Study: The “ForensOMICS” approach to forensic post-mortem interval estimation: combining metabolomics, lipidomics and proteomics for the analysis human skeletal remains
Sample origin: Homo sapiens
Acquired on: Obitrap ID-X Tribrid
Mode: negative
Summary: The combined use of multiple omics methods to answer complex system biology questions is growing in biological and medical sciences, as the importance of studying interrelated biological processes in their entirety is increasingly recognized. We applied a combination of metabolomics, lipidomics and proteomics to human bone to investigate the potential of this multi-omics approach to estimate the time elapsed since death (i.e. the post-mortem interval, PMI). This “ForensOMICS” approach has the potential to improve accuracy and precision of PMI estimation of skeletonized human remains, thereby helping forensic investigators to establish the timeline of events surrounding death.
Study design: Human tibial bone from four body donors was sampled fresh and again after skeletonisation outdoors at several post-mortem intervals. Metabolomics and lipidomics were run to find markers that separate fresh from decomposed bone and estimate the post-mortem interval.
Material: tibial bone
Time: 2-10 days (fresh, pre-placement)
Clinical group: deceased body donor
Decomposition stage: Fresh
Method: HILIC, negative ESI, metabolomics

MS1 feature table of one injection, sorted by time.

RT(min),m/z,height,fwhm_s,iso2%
8.15,1007.6958,9.6e4,12,-
8.15,610.5392,9.5e4,10,-
8.15,369.2394,8.7e4,40,-
8.15,1016.7065,7.6e4,20,-
8.15,635.5347,7.3e4,5,-
8.15,706.5967,6.3e4,10,-
8.15,1107.8801,4.6e4,6,-
8.15,759.5212,4.6e4,16,-
8.15,1000.7435,4.5e4,7,-
8.16,903.6524,1.2e5,7,-
8.16,664.5112,1.1e5,5,-
8.16,582.8785,5.1e4,27,-
8.17,613.5139,2.7e5,5,-
8.17,710.5010,1.8e5,5,-
8.17,446.9039,1.3e5,34,-
8.17,368.8879,4.8e4,13,-
8.17,893.6289,4.6e4,6,-
8.18,823.6200,1.3e5,11,-
8.18,911.5812,8.7e4,7,-
8.18,1033.7887,8.6e4,17,-
8.18,1045.7139,6.8e4,20,-
8.18,372.8999,5.9e4,31,-
8.18,527.2877,5.0e4,30,-
8.18,833.5641,4.8e4,9,-
8.18,708.5683,4.6e4,5,-
8.19,514.8914,1.1e5,33,-
8.19,1001.6894,7.9e4,39,-
8.19,827.5789,7.2e4,7,-
8.19,828.5835,6.4e4,6,-
8.19,855.6103,5.8e4,10,-
8.19,970.7463,5.8e4,14,-
8.19,719.5786,5.6e4,6,-
8.19,1027.7037,5.2e4,15,-
8.19,851.6589,5.0e4,11,-
8.19,713.4136,4.9e4,27,-
8.19,1009.6958,4.7e4,15,-
8.19,773.5925,4.6e4,11,-
8.20,769.5809,1.7e5,6,-
8.20,440.8869,8.7e4,9,-
8.20,791.5623,7.3e4,6,-
8.20,626.5343,7.1e4,4,-
8.20,996.7749,5.6e4,23,-
8.20,1042.7226,5.0e4,16,-
8.21,1033.7128,1.9e5,39,-
8.21,836.6200,8.7e4,16,-
8.21,520.9084,5.3e4,31,-
8.21,1013.6836,4.5e4,6,-
8.22,802.6259,2.5e5,6,-
8.22,367.2424,2.3e5,21,-
8.22,642.3762,1.6e5,78,-
8.22,854.5981,7.1e4,7,-
8.22,693.5369,4.9e4,4,-
8.23,917.7065,1.6e5,7,-
8.23,783.5611,1.4e5,5,83
8.23,821.6493,1.1e5,5,-
8.23,995.6999,9.8e4,32,-
8.23,986.6958,8.9e4,6,-
8.23,1019.6987,8.2e4,41,-
8.23,873.6790,7.5e4,4,-
8.24,1069.8643,9.5e4,5,-
8.24,942.5620,7.9e4,4,-
8.24,916.6552,6.7e4,6,-
8.24,936.5430,5.6e4,4,-
8.24,880.5520,4.6e4,4,-
8.25,891.6533,2.7e5,8,-
8.25,957.7353,2.5e5,19,-
8.25,1014.7078,2.0e5,5,-
8.25,875.6221,1.9e5,6,-
8.25,797.6030,1.9e5,5,-
8.25,609.3446,1.8e5,5,24
8.25,773.5678,1.3e5,4,-
8.25,726.5422,1.2e5,4,-
8.25,796.5604,1.1e5,4,-
8.25,895.6462,9.8e4,5,-
8.25,1183.9501,8.5e4,3,-
8.25,1082.8671,7.3e4,3,-
8.25,787.5673,7.1e4,5,-
8.25,1060.7326,6.3e4,5,-
8.25,1002.6919,6.1e4,18,-
8.25,1036.7253,5.5e4,4,-
8.25,935.5362,4.8e4,3,-
8.25,1010.7523,4.8e4,10,-
8.25,898.6317,1.8e5,5,-
8.25,881.6312,1.4e5,18,-
8.25,885.5655,1.3e5,4,-
8.25,873.5658,1.2e5,4,-
8.25,795.5595,1.1e5,5,-
8.25,822.6528,8.1e4,6,-
8.25,832.6486,7.4e4,3,-
8.25,1032.7413,5.1e4,6,-
8.26,867.5476,7.6e4,6,-
8.26,979.7757,5.5e4,8,-
8.26,1024.7342,4.7e4,4,-
8.27,530.3684,1.0e5,27,-
8.27,673.3914,5.0e4,4,-
8.28,827.6385,8.8e4,9,-
8.28,1020.6994,7.7e4,15,-
8.28,862.5821,6.6e4,13,-
8.28,941.6668,5.7e4,7,-
8.28,896.6484,4.9e4,14,-
8.28,849.6748,4.7e4,7,-
8.28,1107.8805,4.4e4,5,-
8.29,821.5671,1.6e5,6,-
8.29,961.5510,1.5e5,6,-
8.29,939.5995,1.3e5,4,-
8.29,781.5802,1.2e5,5,-
8.29,757.6768,1.1e5,5,-
8.29,948.6575,1.0e5,6,41
8.29,1063.7428,8.9e4,6,-
8.29,758.6666,5.7e4,5,-
8.29,877.5915,5.6e4,3,-
8.29,1098.8861,4.7e4,3,-
8.30,793.5974,1.0e5,5,-
8.30,743.5999,1.0e5,5,-
8.30,901.6383,7.9e4,8,-
8.31,851.6217,2.4e5,7,-
8.31,823.5897,1.8e5,6,-
8.31,861.5780,1.3e5,5,-
8.31,968.5744,1.1e5,6,-
8.31,933.5825,7.1e4,5,-
8.31,905.6288,6.6e4,10,-
8.31,875.6599,5.2e4,14,-
8.31,763.3643,5.0e4,2,-
8.31,876.6632,5.0e4,6,-
8.33,909.7021,9.1e4,9,-
8.33,794.5989,5.5e4,5,-
8.33,1029.5387,5.0e4,15,-
8.34,845.6279,2.1e5,5,-
8.35,991.6301,2.1e5,5,-
8.35,891.6900,1.8e5,5,-
8.35,795.6325,1.8e5,6,-
8.35,920.5833,1.6e5,5,-
8.35,849.6057,1.2e5,5,-
8.35,975.6759,1.1e5,8,-
8.35,903.6538,8.6e4,9,-
8.35,1046.7127,8.2e4,5,-
8.35,1016.7447,7.3e4,5,-
8.35,783.3833,6.2e4,3,-
8.35,1053.5997,5.0e4,6,-
8.36,985.6130,1.2e5,5,-
8.36,847.6284,1.1e5,6,-
8.36,753.5462,9.9e4,34,-
8.36,841.6504,7.8e4,6,-
8.36,860.6223,6.7e4,6,-
8.36,1059.6184,6.1e4,7,-
8.36,885.6108,4.7e4,4,-
8.36,1027.7045,4.4e4,4,-
8.37,764.5783,2.4e5,3,-
8.37,1122.8983,1.9e5,5,22
8.37,709.5605,1.8e5,5,-
8.37,929.7020,1.4e5,27,-
8.37,846.6308,1.2e5,6,-
8.37,985.6940,1.2e5,10,-
8.37,974.6734,8.0e4,5,-
8.37,820.6171,6.3e4,10,-
8.37,852.6575,5.9e4,3,-
8.38,733.4381,8.9e4,5,-
8.38,1088.7572,8.5e4,6,-
8.38,953.7275,8.1e4,4,-
8.38,959.5984,7.5e4,5,-
8.38,926.6531,5.0e4,5,-
8.38,994.5886,4.9e4,5,-
8.38,1036.7304,4.7e4,4,-
8.39,1059.7288,1.7e5,9,-
8.39,977.6882,1.3e5,11,-
8.39,965.6131,1.1e5,4,-
8.39,1017.7616,8.2e4,11,-
8.39,788.6095,5.8e4,4,-
8.40,655.4947,1.6e5,5,-
8.40,773.5670,8.0e4,5,-
8.40,873.5666,6.8e4,5,-
8.40,611.4862,5.0e4,5,-
8.40,1184.9537,4.7e4,6,-
8.41,819.6114,8.6e4,5,-
8.41,638.5062,6.3e4,6,-
8.41,867.5496,4.6e4,4,-
8.42,769.6136,1.5e5,8,-
8.42,762.5933,1.0e5,5,-
8.42,881.6709,6.7e4,14,-
8.42,869.6294,6.0e4,9,-
8.42,1037.7147,4.9e4,4,-
8.43,894.5676,1.9e5,6,-
8.43,961.5516,1.3e5,6,-
8.43,654.4943,9.5e4,7,-
8.43,856.6160,7.6e4,4,-
8.44,801.5832,1.8e5,6,-
8.44,627.4742,1.8e5,5,36
8.44,637.5028,1.5e5,8,-
8.44,821.5659,1.4e5,6,-
8.44,1167.9199,1.3e5,6,52
8.44,757.6767,1.2e5,5,-
8.44,967.5682,1.2e5,6,-
8.44,758.6669,6.7e4,5,-
8.44,877.5912,6.3e4,5,-
8.44,676.3917,4.5e4,6,-
8.45,767.6180,1.7e5,6,-
8.45,598.5395,1.7e5,5,-
8.45,882.6318,1.3e5,9,-
8.45,599.5429,1.2e5,5,-
8.45,908.6480,9.8e4,8,-
